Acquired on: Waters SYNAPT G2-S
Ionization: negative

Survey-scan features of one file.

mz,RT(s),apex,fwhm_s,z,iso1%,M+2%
805.562,720,1.8e2,32,-,-,-
261.040,720,1.8e2,26,-,-,-
763.519,720,1.7e2,52,-,-,-
385.127,720,1.6e2,18,-,-,-
286.143,723,3.1e2,90,-,-,-
397.320,723,2.4e2,177,-,-,-
365.226,723,2.3e2,125,-,-,-
285.132,723,2.1e2,29,-,-,-
327.258,723,2.0e2,20,-,-,-
692.493,723,1.6e2,26,-,-,-
304.910,728,3.6e2,302,-,-,-
410.145,728,2.9e2,35,-,-,-
295.153,728,2.5e2,61,-,-,-
378.265,728,2.3e2,38,-,-,-
283.153,728,2.3e2,58,-,-,-
215.134,728,1.8e2,32,-,-,-
196.068,731,3.2e2,396,-,-,-
118.977,731,2.4e2,78,-,-,-
93.057,731,2.3e2,35,-,-,-
495.418,731,2.1e2,64,-,-,-
249.034,731,1.8e2,40,-,-,-
491.317,734,3.8e2,102,-,-,-
189.939,734,2.8e2,419,-,-,-
245.087,734,2.3e2,70,-,-,-
223.032,734,2.2e2,26,-,-,-
208.030,734,2.1e2,41,-,-,-
489.277,734,2.0e2,38,-,-,-
341.261,734,2.0e2,23,-,-,-
429.136,734,2.0e2,46,-,-,-
146.996,734,2.0e2,46,-,-,-
620.974,734,1.9e2,29,-,-,-
627.417,734,1.8e2,35,-,-,-
338.118,734,1.7e2,23,-,-,-
951.598,737,3.1e2,64,-,-,-
166.041,737,2.7e2,136,-,-,-
485.326,737,2.2e2,70,-,-,-
249.979,737,2.0e2,55,-,-,-
239.096,737,1.9e2,32,-,-,-
222.045,737,1.9e2,35,-,-,-
803.042,740,2.5e2,18,-,-,-
667.464,740,2.3e2,29,-,-,-
299.146,740,2.2e2,26,-,-,-
1032.489,740,2.1e2,70,-,-,-
171.991,743,2.7e2,312,-,-,-
730.393,743,2.6e2,21,-,-,-
737.502,743,2.2e2,70,-,-,-
253.085,743,2.2e2,113,-,-,-
190.018,743,1.9e2,38,-,-,-
197.998,746,4.0e2,267,-,-,-
457.294,746,3.9e2,26,-,-,-
167.115,746,3.0e2,52,-,-,-
227.169,746,2.7e2,102,-,-,-
355.239,746,2.2e2,29,-,-,-
773.431,746,1.9e2,72,-,-,-
251.017,746,1.8e2,35,-,-,-
194.912,746,1.6e2,32,-,-,-
187.946,749,3.7e2,35,-,-,-
626.505,749,2.6e2,44,-,-,-
337.179,749,2.4e2,35,-,-,-
383.135,749,2.1e2,24,-,-,-
275.166,749,2.0e2,32,-,-,-
185.088,749,1.9e2,35,-,-,-
629.089,749,1.7e2,23,-,-,-
738.429,752,2.8e2,32,-,-,-
497.309,752,2.7e2,136,-,-,-
231.935,752,2.4e2,44,-,-,-
243.181,752,2.1e2,55,-,-,-
195.032,752,2.1e2,29,-,-,-
579.207,752,2.0e2,49,-,-,-
367.205,752,2.0e2,29,-,-,-
311.146,752,1.9e2,66,-,-,-
395.302,752,1.8e2,29,-,-,-
611.527,752,1.8e2,20,-,-,-
835.418,752,1.6e2,23,-,-,-
806.350,757,3.3e2,159,-,-,-
257.213,757,2.4e2,38,-,-,-
249.035,757,2.2e2,20,-,-,-
209.099,757,2.2e2,29,-,-,-
243.198,757,2.2e2,46,-,-,-
287.148,757,2.1e2,43,-,-,-
655.378,757,1.9e2,29,-,-,-
160.984,757,1.8e2,52,-,-,-
379.203,757,1.8e2,23,-,-,-
323.216,757,1.8e2,55,-,-,-
492.964,757,1.7e2,26,-,-,-
1017.576,760,2.6e2,61,-,-,-
350.118,760,2.4e2,238,-,-,-
385.152,760,2.0e2,20,-,-,-
146.996,760,2.0e2,24,-,-,-
485.199,760,1.7e2,15,-,-,-
124.051,763,2.9e2,203,-,-,-
195.039,763,2.1e2,21,-,-,-
726.332,763,2.0e2,24,-,-,-
235.138,763,1.8e2,29,-,-,-
281.103,766,2.8e2,72,-,-,-
353.153,766,2.7e2,35,-,-,-
225.082,766,2.1e2,18,-,-,-
627.090,766,1.9e2,26,-,-,-
485.323,766,1.8e2,18,-,-,-
301.162,766,1.7e2,23,-,-,-
963.576,769,2.4e2,38,-,-,-
471.310,769,2.2e2,79,-,-,-
397.318,769,2.2e2,20,-,-,-
573.404,769,1.7e2,15,-,-,-
683.379,772,2.7e2,46,-,-,-
789.551,772,2.5e2,26,-,-,-
238.076,772,2.4e2,49,-,-,-
331.115,772,2.2e2,32,-,-,-
262.076,772,2.1e2,183,-,-,-
409.174,772,1.7e2,29,-,-,-
710.516,772,1.5e2,29,-,-,-
278.139,772,1.4e2,21,-,-,-
210.081,775,2.4e2,18,-,-,-
274.981,775,2.2e2,21,-,-,-
214.056,775,2.2e2,23,-,-,-
134.057,775,2.2e2,23,-,-,-
269.139,775,2.1e2,40,-,-,-
161.012,775,1.9e2,32,-,-,-
284.931,775,1.5e2,24,-,-,-
100.938,778,2.7e2,69,-,-,-
142.990,778,2.4e2,116,-,-,-
439.255,778,1.6e2,20,-,-,-
381.147,781,2.5e2,32,-,-,-
323.163,781,2.2e2,29,-,-,-
222.045,781,2.0e2,37,-,-,-
409.295,781,2.0e2,29,-,-,-
378.263,781,1.8e2,32,-,-,-
229.092,786,3.0e2,69,-,-,-
325.158,786,2.9e2,20,-,-,-
250.146,786,2.8e2,55,-,-,-
144.991,786,2.4e2,81,-,-,-
1031.485,792,3.3e2,81,-,-,-
199.032,792,2.5e2,192,-,-,-
224.061,798,3.3e2,44,-,-,-
115.000,798,2.3e2,41,-,-,-
323.118,798,2.3e2,119,-,-,-
285.169,798,2.2e2,35,-,-,-
287.221,801,3.7e2,29,-,-,-
255.198,801,2.5e2,18,-,-,-
337.176,804,3.6e2,209,-,-,-
351.178,804,3.5e2,35,-,-,-
328.177,804,3.2e2,44,-,-,-
310.145,804,3.2e2,21,-,-,-
732.384,804,3.0e2,21,-,-,-
327.122,807,3.1e2,32,-,-,-
251.167,807,3.0e2,58,-,-,-
341.135,810,3.7e2,122,-,-,-
293.138,810,3.7e2,75,-,-,-
313.100,810,3.4e2,58,-,-,-
648.329,810,3.3e2,32,-,-,-
242.084,810,3.3e2,159,-,-,-
499.278,810,3.0e2,26,-,-,-
365.226,815,3.7e2,81,-,-,-
243.199,815,3.4e2,55,-,-,-
257.213,815,3.4e2,61,-,-,-
493.349,815,3.3e2,17,-,-,-
432.179,815,3.0e2,191,-,-,-
297.168,815,3.0e2,96,-,-,-
338.199,815,2.8e2,23,-,-,-
367.204,815,2.5e2,23,-,-,-
313.197,818,3.9e2,87,-,-,-
327.249,818,3.8e2,44,-,-,-
443.283,818,3.7e2,87,-,-,-
517.168,818,3.6e2,23,-,-,-
523.306,818,3.5e2,29,-,-,-
697.440,818,3.3e2,24,-,-,-
365.190,818,3.2e2,116,-,-,-
339.247,818,3.1e2,29,-,-,-
283.225,818,3.1e2,35,-,-,-
750.490,818,3.0e2,26,-,-,-
319.187,818,2.8e2,20,-,-,-
627.369,818,2.8e2,29,-,-,-
441.234,821,4.0e2,119,-,-,-
750.481,821,3.8e2,67,-,-,-
585.328,821,3.8e2,76,-,-,-
745.509,821,3.8e2,41,-,-,-
333.201,821,3.7e2,53,-,-,-
409.390,821,3.4e2,29,-,-,-
1176.670,821,3.3e2,38,-,-,-
433.315,821,3.3e2,20,-,-,-
777.469,821,3.2e2,32,-,-,-
251.097,821,3.1e2,55,-,-,-
209.101,824,3.8e2,50,-,-,-
345.129,824,3.8e2,55,-,-,-
459.309,824,3.7e2,29,-,-,-
572.312,824,3.7e2,32,-,-,-
269.248,824,3.7e2,44,-,-,-
208.992,824,3.7e2,50,-,-,-
365.142,824,3.6e2,105,-,-,-
355.276,824,3.6e2,21,-,-,-
215.169,824,3.5e2,34,-,-,-
291.076,824,3.3e2,47,-,-,-
641.427,824,3.2e2,21,-,-,-
212.916,824,3.1e2,64,-,-,-
171.110,824,3.1e2,90,-,-,-
655.398,824,3.0e2,29,-,-,-
295.949,824,2.9e2,46,-,-,-
405.253,824,2.7e2,35,-,-,-
612.276,827,3.9e2,61,-,-,-
353.154,827,3.5e2,64,-,-,-
517.327,827,3.4e2,69,-,-,-
683.487,827,3.4e2,58,-,-,-
725.463,827,3.4e2,38,-,-,-
429.136,827,3.3e2,63,-,-,-
655.378,827,3.2e2,32,-,-,-
401.111,827,3.2e2,70,-,-,-
547.372,830,4.0e2,18,-,-,-
817.447,830,3.7e2,124,-,-,-
644.339,830,3.4e2,34,-,-,-
962.564,830,3.3e2,23,-,-,-
415.218,830,3.2e2,50,-,-,-
736.520,830,2.9e2,18,-,-,-
735.525,833,4.0e2,61,-,-,-
586.329,833,3.9e2,44,-,-,-
537.459,833,3.9e2,23,-,-,-
165.029,833,3.7e2,116,-,-,-
582.476,833,3.5e2,47,-,-,-
287.185,833,3.2e2,53,-,-,-
559.404,833,3.2e2,23,-,-,-
467.426,833,2.9e2,35,-,-,-
269.176,836,3.7e2,84,-,-,-
186.120,836,3.6e2,81,-,-,-
336.222,836,3.3e2,81,-,-,-
156.990,836,3.3e2,87,-,-,-
625.429,836,3.1e2,46,-,-,-
738.506,839,3.3e2,29,-,-,-
603.426,839,3.3e2,32,-,-,-
146.993,839,3.2e2,46,-,-,-
754.495,839,3.1e2,29,-,-,-
743.333,839,3.1e2,44,-,-,-
394.163,839,2.9e2,17,-,-,-
763.478,839,2.8e2,23,-,-,-
647.488,844,3.0e2,29,-,-,-
588.440,847,4.0e2,49,-,-,-
167.115,847,3.9e2,23,-,-,-
275.090,847,3.3e2,41,-,-,-
199.103,847,3.2e2,21,-,-,-
377.149,847,3.1e2,46,-,-,-
100.937,850,3.8e2,23,-,-,-
227.168,853,3.8e2,99,-,-,-
681.458,853,3.7e2,38,-,-,-
645.489,853,3.6e2,90,-,-,-
209.087,853,3.2e2,12,-,-,-
467.262,853,3.2e2,29,-,-,-
471.311,856,4.0e2,84,-,-,-
734.535,859,3.7e2,23,-,-,-
473.282,859,3.4e2,26,-,-,-
160.984,859,3.0e2,18,-,-,-
159.902,859,2.7e2,12,-,-,-
325.158,862,3.9e2,29,-,-,-
322.208,865,3.8e2,29,-,-,-
720.517,865,3.4e2,32,-,-,-
327.248,868,4.0e2,23,-,-,-
482.406,868,3.6e2,14,-,-,-
216.050,873,4.0e2,35,-,-,-
791.567,873,3.9e2,29,-,-,-
298.127,873,3.8e2,102,-,-,-
771.588,873,3.7e2,17,-,-,-
767.566,873,3.6e2,29,-,-,-
136.901,873,3.6e2,32,-,-,-
763.475,873,3.4e2,17,-,-,-
360.963,876,3.5e2,35,-,-,-
612.273,879,3.9e2,38,-,-,-
243.198,882,4.0e2,41,-,-,-
516.306,882,3.5e2,41,-,-,-
658.543,882,3.3e2,18,-,-,-
441.235,882,3.0e2,26,-,-,-
1040.560,885,4.0e2,72,-,-,-
717.542,885,4.0e2,26,-,-,-
688.548,885,3.9e2,34,-,-,-
247.171,885,3.8e2,29,-,-,-
803.041,885,3.1e2,29,-,-,-
831.497,888,3.6e2,58,-,-,-
411.332,888,3.4e2,35,-,-,-
142.990,888,3.2e2,76,-,-,-
269.137,891,4.0e2,55,-,-,-
114.999,891,3.9e2,125,-,-,-
376.892,891,3.1e2,29,-,-,-
209.087,894,3.3e2,20,-,-,-
293.136,897,4.0e2,37,-,-,-
202.944,897,3.0e2,32,-,-,-
344.954,897,3.0e2,43,-,-,-
159.902,897,2.8e2,26,-,-,-
473.284,902,3.6e2,23,-,-,-
165.028,902,3.4e2,35,-,-,-
287.066,902,3.0e2,26,-,-,-
681.578,905,3.9e2,15,-,-,-
323.159,905,3.7e2,20,-,-,-
736.590,905,3.5e2,20,-,-,-
162.028,908,3.9e2,38,-,-,-
588.860,908,3.6e2,61,-,-,-
212.915,908,3.6e2,84,-,-,-
408.176,908,3.6e2,108,-,-,-
171.110,911,3.7e2,67,-,-,-
269.175,911,3.3e2,35,-,-,-
922.635,914,3.8e2,55,-,-,-
666.016,914,3.7e2,55,-,-,-
287.221,914,3.6e2,23,-,-,-
229.148,914,3.6e2,38,-,-,-
351.175,914,3.3e2,43,-,-,-
942.565,917,3.7e2,76,-,-,-
198.947,917,3.3e2,15,-,-,-
367.222,917,3.2e2,29,-,-,-
752.451,920,3.9e2,64,-,-,-
298.127,923,3.7e2,47,-,-,-
363.211,923,3.4e2,72,-,-,-
801.633,926,4.0e2,20,-,-,-
822.655,926,3.9e2,35,-,-,-
792.649,926,3.6e2,14,-,-,-
797.451,931,4.0e2,38,-,-,-
152.044,934,3.9e2,84,-,-,-
287.185,934,3.8e2,55,-,-,-
744.592,934,3.1e2,35,-,-,-
612.274,937,3.8e2,46,-,-,-
824.667,937,3.3e2,23,-,-,-
199.103,940,3.6e2,24,-,-,-
475.152,943,3.8e2,145,-,-,-
209.087,943,3.6e2,55,-,-,-
208.992,943,3.4e2,32,-,-,-
249.035,946,3.7e2,15,-,-,-
792.432,946,3.6e2,43,-,-,-
1064.559,946,3.2e2,20,-,-,-
762.564,952,3.9e2,20,-,-,-
298.243,952,3.0e2,24,-,-,-
365.190,952,3.0e2,32,-,-,-
809.557,955,4.0e2,26,-,-,-
322.889,959,3.2e2,32,-,-,-
114.000,963,3.2e2,46,-,-,-
982.596,963,3.2e2,15,-,-,-
263.132,966,3.8e2,49,-,-,-
491.316,966,3.8e2,21,-,-,-
365.225,966,3.3e2,41,-,-,-
344.955,972,4.0e2,70,-,-,-
247.173,975,3.7e2,26,-,-,-
257.044,975,3.5e2,76,-,-,-
777.545,978,3.1e2,20,-,-,-
272.230,978,3.0e2,20,-,-,-
348.945,981,4.0e2,55,-,-,-
202.945,981,3.6e2,81,-,-,-
117.938,981,3.6e2,64,-,-,-
365.146,981,3.3e2,26,-,-,-
381.362,981,3.2e2,26,-,-,-
285.169,981,2.8e2,35,-,-,-
413.220,984,3.9e2,133,-,-,-
223.103,984,3.7e2,26,-,-,-
353.207,988,3.9e2,35,-,-,-
790.552,988,3.6e2,35,-,-,-
305.172,988,3.5e2,17,-,-,-
216.940,988,3.3e2,44,-,-,-
641.335,991,4.0e2,32,-,-,-
249.034,991,3.7e2,35,-,-,-
283.153,991,3.7e2,81,-,-,-
290.947,991,3.4e2,24,-,-,-
527.285,994,3.9e2,55,-,-,-
323.903,994,3.8e2,21,-,-,-
923.634,994,3.6e2,32,-,-,-
117.938,994,3.6e2,64,-,-,-
290.140,994,3.1e2,15,-,-,-
132.933,994,3.1e2,29,-,-,-
868.567,998,3.8e2,98,-,-,-
461.137,998,3.7e2,52,-,-,-
208.992,998,3.6e2,38,-,-,-
666.015,1001,3.9e2,29,-,-,-
256.238,1004,3.9e2,32,-,-,-
216.050,1004,3.5e2,29,-,-,-
684.382,1007,4.0e2,171,-,-,-
498.282,1007,3.8e2,50,-,-,-
740.619,1007,3.7e2,29,-,-,-
333.932,1007,3.5e2,26,-,-,-
185.918,1007,3.2e2,32,-,-,-
982.602,1010,3.9e2,18,-,-,-
337.159,1010,3.9e2,64,-,-,-
455.230,1010,3.8e2,38,-,-,-
768.651,1010,3.7e2,20,-,-,-
313.173,1010,3.7e2,66,-,-,-
365.188,1010,3.6e2,46,-,-,-
377.076,1010,3.6e2,70,-,-,-
411.227,1010,3.6e2,44,-,-,-
278.144,1010,3.4e2,23,-,-,-
287.148,1010,3.3e2,90,-,-,-
686.385,1010,3.3e2,15,-,-,-
341.263,1013,3.9e2,140,-,-,-
400.896,1013,3.8e2,84,-,-,-
351.174,1023,3.7e2,84,-,-,-
301.162,1023,3.6e2,75,-,-,-
910.607,1026,4.0e2,99,-,-,-
685.380,1026,3.0e2,32,-,-,-
313.169,1029,4.0e2,20,-,-,-
69.007,1029,4.0e2,67,-,-,-
344.954,1029,4.0e2,113,-,-,-
117.939,1029,3.9e2,44,-,-,-
1090.719,1029,3.6e2,15,-,-,-
298.243,1029,3.5e2,18,-,-,-
641.586,1029,3.0e2,18,-,-,-
416.878,1033,3.9e2,29,-,-,-
569.270,1033,3.7e2,61,-,-,-
714.792,1033,3.3e2,46,-,-,-
732.480,1036,3.9e2,29,-,-,-
492.337,1036,3.7e2,136,-,-,-
255.198,1039,3.7e2,32,-,-,-
